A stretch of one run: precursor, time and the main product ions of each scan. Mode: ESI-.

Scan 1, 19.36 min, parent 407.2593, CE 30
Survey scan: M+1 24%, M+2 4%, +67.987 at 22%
# mass/charge	I(rel) (%)
407.2589	100.0
174.9547	7.9
146.9383	7.3
345.8181	5.7
108.1087	5.4
213.9284	5.1
249.8615	5.0
119.1510	4.8

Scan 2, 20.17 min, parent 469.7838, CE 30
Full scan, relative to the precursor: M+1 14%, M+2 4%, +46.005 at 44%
# mass/charge	I(rel) (%)
91.5749	100.0
243.9334	23.3
286.9663	23.2
94.0867	22.8
115.3779	21.0
82.4910	20.8
61.3361	19.7
63.4915	17.5
63.2715	17.4
62.1928	17.1

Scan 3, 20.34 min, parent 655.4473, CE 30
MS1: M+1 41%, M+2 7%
# mass/charge	I(rel) (%)
655.4497	100.0
215.8090	57.6
69.9966	56.9
338.8573	56.5
71.8811	53.7
117.0337	53.1
277.8585	53.0
165.9746	49.8

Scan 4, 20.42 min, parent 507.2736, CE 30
# mass/charge	I(rel) (%)
355.3235	100.0
99.9246	46.5
199.8509	43.8
423.3110	40.0
215.8461	27.6
356.3260	21.6
112.9845	21.3
146.9380	17.5
115.9192	14.5
173.9258	12.7
116.9271	12.5
424.3136	8.1
245.8562	7.8
133.1355	7.4
201.8666	7.3
234.2356	6.8
285.7990	6.6
102.0175	6.4

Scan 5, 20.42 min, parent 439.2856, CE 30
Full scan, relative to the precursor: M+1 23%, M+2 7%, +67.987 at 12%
# mass/charge	I(rel) (%)
355.3234	100.0
356.3268	21.7
309.3173	1.8
337.3148	1.1

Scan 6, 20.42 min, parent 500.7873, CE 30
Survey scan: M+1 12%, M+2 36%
# mass/charge	I(rel) (%)
411.2591	100.0
455.2490	28.6
425.2409	13.4
412.2643	8.9
410.2625	7.0
442.2399	5.5
443.2447	4.4
454.2497	3.0
409.2406	2.7
353.3081	2.1
325.3132	2.0
380.7121	1.8
455.4220	1.7
172.1012	1.6
224.8291	1.6
217.1511	1.6

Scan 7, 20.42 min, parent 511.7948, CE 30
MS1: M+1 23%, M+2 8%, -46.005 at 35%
# mass/charge	I(rel) (%)
91.5731	100.0
443.2928	32.0
251.6599	29.8
296.0465	29.2
139.6454	23.2
81.2456	22.5
50.8486	20.0
54.1769	18.8
56.7566	18.5

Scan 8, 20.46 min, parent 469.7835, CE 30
# mass/charge	I(rel) (%)
423.2986	100.0
395.3045	47.3
424.3026	39.5
396.3056	21.8
428.9898	8.9
340.2037	8.6

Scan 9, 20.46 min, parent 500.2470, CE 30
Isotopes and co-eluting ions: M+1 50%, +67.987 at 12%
# mass/charge	I(rel) (%)
411.2588	100.0
455.2490	32.7
500.2479	14.2
425.2372	13.2
410.2611	11.0
412.2626	6.8
443.2473	4.9
325.3111	4.1
424.2397	3.8
411.2023	3.3
454.2504	3.2
442.2408	3.0
103.9190	2.4
437.2534	2.0
76.0621	1.8
151.9762	1.8
127.0254	1.7
89.0988	1.6

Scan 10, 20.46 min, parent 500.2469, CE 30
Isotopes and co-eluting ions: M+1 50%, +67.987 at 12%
# mass/charge	I(rel) (%)
411.2585	100.0
455.2490	32.5
412.2623	29.7
146.9378	23.1
425.2379	17.2
190.9281	16.1
456.2569	8.0
280.8700	7.6
218.8688	7.4
409.2436	6.3
236.8802	5.8
443.2478	5.2
500.2468	4.7
426.2412	4.5
103.9192	4.4
262.8593	4.4
162.9327	4.0
212.8795	3.8

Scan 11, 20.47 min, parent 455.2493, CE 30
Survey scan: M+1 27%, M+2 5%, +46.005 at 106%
# mass/charge	I(rel) (%)
411.2589	100.0
412.2616	24.0
425.2365	19.3
455.2466	14.8
61.9872	7.8
325.3117	6.6
276.8882	4.6
83.9555	3.2

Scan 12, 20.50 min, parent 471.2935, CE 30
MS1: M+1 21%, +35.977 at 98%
# mass/charge	I(rel) (%)
471.2927	100.0
427.3038	30.9
425.2950	20.0
383.3130	16.2
424.2965	9.1
179.9837	7.3

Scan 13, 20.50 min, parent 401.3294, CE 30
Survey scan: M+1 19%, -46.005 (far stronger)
# mass/charge	I(rel) (%)
355.3233	100.0
356.3268	21.2
309.3176	2.0

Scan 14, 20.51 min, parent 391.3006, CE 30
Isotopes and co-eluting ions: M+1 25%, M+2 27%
# mass/charge	I(rel) (%)
355.3236	100.0
174.9566	53.1
289.3092	44.3
173.1167	41.8
59.0750	34.8

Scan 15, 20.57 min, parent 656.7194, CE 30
# mass/charge	I(rel) (%)
647.1159	100.0
520.1168	94.8
119.1333	90.1
77.9944	89.3
192.0852	88.7
500.4015	85.0
212.2643	77.9

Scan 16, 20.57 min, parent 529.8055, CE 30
# mass/charge	I(rel) (%)
138.0260	100.0
268.9448	91.5
401.3753	85.4
133.8333	73.3

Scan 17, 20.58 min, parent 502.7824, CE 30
# mass/charge	I(rel) (%)
412.2619	100.0
142.1775	53.4
91.0338	48.8
53.0511	44.2

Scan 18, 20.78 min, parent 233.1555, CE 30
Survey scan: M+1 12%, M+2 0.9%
# mass/charge	I(rel) (%)
233.1553	100.0
101.9237	4.3
100.9249	2.6
115.9196	1.6
103.9195	1.4
94.8919	1.2
204.2177	1.2
101.9303	1.2
173.1092	1.1
118.8459	1.0
66.9169	0.9

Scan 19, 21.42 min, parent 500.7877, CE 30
# mass/charge	I(rel) (%)
124.1394	100.0
219.7711	96.5
124.1512	93.7
173.0067	93.3
243.1156	90.6
53.9683	84.7
67.9806	81.2

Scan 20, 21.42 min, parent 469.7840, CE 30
# mass/charge	I(rel) (%)
297.1803	100.0
364.3645	92.1
138.1783	90.7
54.9428	71.4

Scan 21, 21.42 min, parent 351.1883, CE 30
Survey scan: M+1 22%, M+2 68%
# mass/charge	I(rel) (%)
146.9383	100.0
103.9194	72.2
214.8863	53.4
77.9357	47.3
62.0800	44.0
53.9903	41.7

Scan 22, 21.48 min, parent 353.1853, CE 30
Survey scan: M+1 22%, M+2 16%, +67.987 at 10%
# mass/charge	I(rel) (%)
183.9126	100.0
102.9476	94.7
103.9190	75.6
146.9371	72.2
257.9143	71.0
206.9888	53.6
73.0503	52.6
165.0013	46.1
100.0297	46.1
58.9501	42.3
57.0608	40.4

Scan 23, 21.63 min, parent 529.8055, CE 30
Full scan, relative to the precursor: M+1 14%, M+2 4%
# mass/charge	I(rel) (%)
119.0489	100.0
69.8968	95.7
55.9593	91.8
69.0658	90.2

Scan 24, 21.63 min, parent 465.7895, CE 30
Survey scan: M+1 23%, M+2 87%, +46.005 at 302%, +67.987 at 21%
# mass/charge	I(rel) (%)
174.9559	100.0
228.7659	55.9
238.1048	51.9
91.1061	49.6
63.0184	47.8

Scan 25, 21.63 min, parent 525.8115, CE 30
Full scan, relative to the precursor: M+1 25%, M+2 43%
# mass/charge	I(rel) (%)
230.9865	100.0
86.8714	73.6
310.2057	67.7
119.1280	63.6
117.0960	62.3

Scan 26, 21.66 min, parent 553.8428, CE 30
# mass/charge	I(rel) (%)
321.0891	100.0
184.0948	93.2
178.0992	87.9
119.0883	86.1
84.8814	79.4

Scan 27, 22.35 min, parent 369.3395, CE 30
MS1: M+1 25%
# mass/charge	I(rel) (%)
369.3390	100.0
183.9133	6.9
239.9008	1.8
134.1362	1.8

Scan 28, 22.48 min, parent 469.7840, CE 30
# mass/charge	I(rel) (%)
91.5738	100.0
91.5788	68.2
187.8809	47.1
202.5639	45.0
114.5532	44.2
130.4424	40.6
62.2391	39.5
61.1021	38.9
88.6958	38.7
142.6961	38.5
70.6396	35.6
64.8625	35.0

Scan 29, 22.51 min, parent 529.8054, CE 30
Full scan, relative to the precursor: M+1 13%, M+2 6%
# mass/charge	I(rel) (%)
91.5770	100.0
165.4303	38.4
430.9740	35.2
87.4742	34.5
50.6803	28.8

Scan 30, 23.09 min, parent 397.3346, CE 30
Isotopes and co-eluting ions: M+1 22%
# mass/charge	I(rel) (%)
397.3340	100.0
335.3333	78.4
379.3235	32.7
336.3369	17.4
380.3275	7.6
144.9909	6.3
353.3439	3.1
130.9917	2.9
146.8234	1.9
387.8359	1.8
171.1672	1.5

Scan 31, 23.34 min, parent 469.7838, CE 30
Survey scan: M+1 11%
# mass/charge	I(rel) (%)
283.8027	100.0
286.2617	98.9
195.8742	96.4
247.1367	84.4
55.9125	61.6

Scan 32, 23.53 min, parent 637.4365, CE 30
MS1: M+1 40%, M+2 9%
# mass/charge	I(rel) (%)
589.1285	100.0
414.9605	98.5
563.6254	88.6
56.0125	67.6
60.0136	60.2

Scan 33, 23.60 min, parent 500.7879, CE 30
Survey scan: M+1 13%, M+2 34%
# mass/charge	I(rel) (%)
112.9845	100.0
341.3358	66.7
213.2323	65.6
64.0872	53.0

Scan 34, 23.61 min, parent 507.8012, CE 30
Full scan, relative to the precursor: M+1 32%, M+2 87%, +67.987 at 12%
# mass/charge	I(rel) (%)
91.5753	100.0
484.0757	38.8
456.8868	32.2
354.5709	26.0
74.7408	25.9
361.8659	22.4
122.7485	20.3
99.7513	19.8

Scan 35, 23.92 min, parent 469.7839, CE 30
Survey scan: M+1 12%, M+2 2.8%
# mass/charge	I(rel) (%)
407.2976	100.0
126.8759	99.8
60.0445	77.1
56.0707	75.1

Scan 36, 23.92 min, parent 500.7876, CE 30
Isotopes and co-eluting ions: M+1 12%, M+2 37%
# mass/charge	I(rel) (%)
91.5726	100.0
91.5788	76.1
112.9845	48.5
479.8631	43.9
63.6960	37.3
72.3813	36.4
374.9809	35.6
106.6681	33.7
125.4836	33.1
235.4162	32.1
95.6842	32.0
79.5583	30.3
50.5541	30.2
69.2003	29.4
59.5493	28.9

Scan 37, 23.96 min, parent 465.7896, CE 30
# mass/charge	I(rel) (%)
91.5737	100.0
174.9556	83.6
162.0091	44.0
272.3449	43.6
95.6509	39.9
148.5766	37.9
62.0224	36.2
60.1002	35.8
67.6460	35.5
53.3023	34.0

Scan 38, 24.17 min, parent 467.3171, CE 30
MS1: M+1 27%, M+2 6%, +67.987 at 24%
# mass/charge	I(rel) (%)
383.3547	100.0
384.3589	17.5
197.8572	3.3
174.9559	2.7
288.7069	2.5
74.9776	2.3

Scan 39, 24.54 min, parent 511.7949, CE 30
# mass/charge	I(rel) (%)
146.9376	100.0
238.0625	38.6
431.3751	38.4
165.9826	38.4
190.9274	36.9
119.9039	36.3
113.9988	32.4
112.0173	31.7
125.1445	30.2
50.9319	28.0

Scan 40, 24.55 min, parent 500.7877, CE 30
# mass/charge	I(rel) (%)
112.9845	100.0
280.0139	32.3
169.0377	31.8
445.7876	31.6
92.0905	29.9
122.1110	29.0

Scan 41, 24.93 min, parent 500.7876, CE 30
# mass/charge	I(rel) (%)
91.5767	100.0
112.9850	27.4
267.3797	19.6
468.5746	18.6
116.5397	18.5
428.7856	18.2
73.4588	17.8
96.5218	16.3

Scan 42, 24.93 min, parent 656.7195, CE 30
# mass/charge	I(rel) (%)
641.7997	100.0
231.9646	80.5
209.2138	77.4
70.0946	67.4
65.0687	64.4

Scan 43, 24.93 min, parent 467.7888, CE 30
# mass/charge	I(rel) (%)
103.0181	100.0
241.7907	98.2
149.0276	97.9
144.0707	95.9
84.9213	91.2
219.9638	86.4
60.9638	73.1
51.0201	69.2

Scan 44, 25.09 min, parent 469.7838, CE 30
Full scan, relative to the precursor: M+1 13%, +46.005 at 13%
# mass/charge	I(rel) (%)
271.8386	100.0
333.1750	87.2
372.6506	79.4
118.0341	67.1

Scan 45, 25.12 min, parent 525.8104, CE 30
# mass/charge	I(rel) (%)
242.1941	100.0
254.2976	99.2
296.0356	98.8
147.0311	98.7
299.1666	97.7
154.0824	95.8
108.9818	90.7
95.8803	89.0

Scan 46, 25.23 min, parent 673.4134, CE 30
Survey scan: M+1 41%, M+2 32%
# mass/charge	I(rel) (%)
455.9109	100.0
524.4868	99.0
432.3940	93.8
459.6813	90.5
593.9476	87.9

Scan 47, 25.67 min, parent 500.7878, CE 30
# mass/charge	I(rel) (%)
112.9847	100.0
386.3268	71.5
288.1554	62.1
294.9233	55.3

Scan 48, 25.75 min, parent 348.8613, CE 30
# mass/charge	I(rel) (%)
112.9847	100.0
253.3107	8.2
136.9100	8.1
329.2002	7.7
324.2166	7.2
50.0766	4.9

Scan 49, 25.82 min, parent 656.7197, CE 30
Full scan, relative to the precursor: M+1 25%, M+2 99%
# mass/charge	I(rel) (%)
352.8547	100.0
652.4086	86.5
279.0861	80.6
250.2321	79.7
73.9771	78.3
109.9560	70.5
63.0102	63.4

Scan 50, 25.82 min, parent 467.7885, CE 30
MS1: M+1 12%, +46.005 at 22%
# mass/charge	I(rel) (%)
91.5771	100.0
91.5712	68.0
76.6512	39.1
92.4072	32.9
333.9599	32.5
76.7989	31.7
51.4183	28.0
51.4730	24.5

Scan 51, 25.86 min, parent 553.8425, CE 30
# mass/charge	I(rel) (%)
122.8352	100.0
261.1553	98.2
265.9806	95.3
92.0244	87.1
65.0063	86.4
57.0165	84.8

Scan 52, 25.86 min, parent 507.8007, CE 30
# mass/charge	I(rel) (%)
146.9375	100.0
196.1070	94.1
419.9488	78.0
169.1700	77.0
102.9479	75.4
176.0122	75.0
197.9052	74.2
107.1242	73.6
160.8979	72.2
257.0890	70.3

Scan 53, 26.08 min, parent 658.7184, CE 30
# mass/charge	I(rel) (%)
146.9377	100.0
285.9414	69.4
462.0001	68.1
101.1159	62.4
214.1777	60.3
103.9195	59.7
311.1297	56.5

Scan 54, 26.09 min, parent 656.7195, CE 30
# mass/charge	I(rel) (%)
91.5731	100.0
91.5778	87.3
141.2063	87.3
328.8798	86.1
66.3782	81.7
58.4853	74.3
62.6107	71.0
64.6707	66.8
92.5920	66.8
58.0519	64.5

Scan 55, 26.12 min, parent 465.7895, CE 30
# mass/charge	I(rel) (%)
425.2136	100.0
366.1734	94.3
91.0336	93.5
125.8632	87.3

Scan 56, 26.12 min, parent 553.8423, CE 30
# mass/charge	I(rel) (%)
174.9572	100.0
477.2672	99.0
407.2828	90.9
198.9718	80.2

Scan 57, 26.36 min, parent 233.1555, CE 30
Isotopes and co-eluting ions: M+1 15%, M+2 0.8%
# mass/charge	I(rel) (%)
233.1552	100.0
101.9237	4.2
100.9244	2.1
90.0361	1.1
193.8365	1.1
165.0198	1.1
73.1071	1.0

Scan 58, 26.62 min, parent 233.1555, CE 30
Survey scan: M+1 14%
# mass/charge	I(rel) (%)
233.1552	100.0
101.9234	3.2
100.9249	1.8
144.9422	1.1
80.9245	1.1

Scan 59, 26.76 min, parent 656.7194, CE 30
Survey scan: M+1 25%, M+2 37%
# mass/charge	I(rel) (%)
146.9380	100.0
595.2902	73.9
191.2380	71.2
280.0755	70.0
139.0005	68.4
483.0041	68.3
93.9159	53.9

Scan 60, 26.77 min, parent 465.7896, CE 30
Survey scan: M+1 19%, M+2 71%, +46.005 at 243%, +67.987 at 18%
# mass/charge	I(rel) (%)
222.1349	100.0
452.9066	98.1
277.7379	98.0
393.4782	95.5
428.5084	84.0

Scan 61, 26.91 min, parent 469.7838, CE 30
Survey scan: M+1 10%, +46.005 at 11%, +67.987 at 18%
# mass/charge	I(rel) (%)
108.0289	100.0
244.1113	97.6
195.9426	94.2
57.0201	81.1
52.9293	74.9

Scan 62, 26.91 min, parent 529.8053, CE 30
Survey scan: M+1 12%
# mass/charge	I(rel) (%)
154.9463	100.0
219.2171	48.7
201.0490	43.8
180.0948	42.8
305.8978	39.2
149.0745	37.7
112.9860	34.6

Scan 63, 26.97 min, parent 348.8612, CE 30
# mass/charge	I(rel) (%)
112.9847	100.0
91.5765	26.6
156.6545	7.2
293.6592	6.8
75.8333	5.5
66.7454	4.8

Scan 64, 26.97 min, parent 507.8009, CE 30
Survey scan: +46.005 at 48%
# mass/charge	I(rel) (%)
393.8263	100.0
504.3757	98.1
360.3106	79.3
280.2854	76.1
385.1185	75.9
75.8779	72.6
52.9443	55.0

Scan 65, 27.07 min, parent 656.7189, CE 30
# mass/charge	I(rel) (%)
268.1989	100.0
367.0314	95.3
509.7312	93.8
212.2474	86.2
449.0374	80.5
94.8626	80.0
117.9321	75.3

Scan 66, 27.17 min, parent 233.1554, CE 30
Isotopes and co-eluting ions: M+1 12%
# mass/charge	I(rel) (%)
233.1552	100.0
101.9236	2.9
103.9192	1.7
100.9245	1.3
85.9287	1.2
133.1211	1.0
60.0686	1.0

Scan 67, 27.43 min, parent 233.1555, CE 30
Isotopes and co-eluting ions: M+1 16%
# mass/charge	I(rel) (%)
233.1552	100.0
100.9523	2.2
101.9238	1.8
103.9190	1.3
116.9196	1.3
100.9248	1.2
214.7679	1.1
143.0623	1.0
194.9091	1.0

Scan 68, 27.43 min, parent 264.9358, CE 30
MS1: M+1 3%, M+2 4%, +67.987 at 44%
# mass/charge	I(rel) (%)
112.9847	100.0
96.9589	7.6
136.9093	5.9
96.9689	5.6
152.8941	5.5
183.0481	3.9
229.9675	3.8
159.8067	3.7
215.0663	3.6

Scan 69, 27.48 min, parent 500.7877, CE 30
# mass/charge	I(rel) (%)
112.9847	100.0
268.0921	34.1
141.0533	32.5
80.0872	31.6
145.0748	30.6
58.0576	29.1

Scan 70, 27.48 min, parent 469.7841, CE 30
# mass/charge	I(rel) (%)
91.5766	100.0
140.3314	59.5
238.2427	55.4
162.1680	54.5
108.8296	53.7
118.6986	50.6
88.2760	47.6
134.7794	46.9
64.7051	46.4

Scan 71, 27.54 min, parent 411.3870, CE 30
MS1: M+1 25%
# mass/charge	I(rel) (%)
411.3867	100.0
146.9381	45.7
190.9285	20.1
174.9559	18.4
102.9479	17.3
146.9611	7.4
158.9780	4.9
132.9495	3.9
76.9787	3.3

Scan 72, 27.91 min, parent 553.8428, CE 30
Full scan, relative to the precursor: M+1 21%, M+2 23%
# mass/charge	I(rel) (%)
144.9216	100.0
259.2198	96.7
283.8033	95.6
464.0753	85.2
223.1158	83.2
174.9567	83.0
162.9698	81.2
459.2795	80.8
121.0424	80.2
435.1630	78.9
190.9286	71.4
73.0585	69.2

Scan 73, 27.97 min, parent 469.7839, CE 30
# mass/charge	I(rel) (%)
461.3040	100.0
357.0630	95.8
155.0942	90.4
87.0925	76.2

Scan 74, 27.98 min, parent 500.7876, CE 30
# mass/charge	I(rel) (%)
112.9847	100.0
91.5776	81.4
68.2346	21.7
97.1572	20.3
88.5068	19.8
82.3675	19.3

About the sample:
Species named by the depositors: Reticulitermes speratus
Mass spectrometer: Q Exactive
This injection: organism: Reticulitermes speratus; isolate: QF_MT548; tissue: Queen food
Accession: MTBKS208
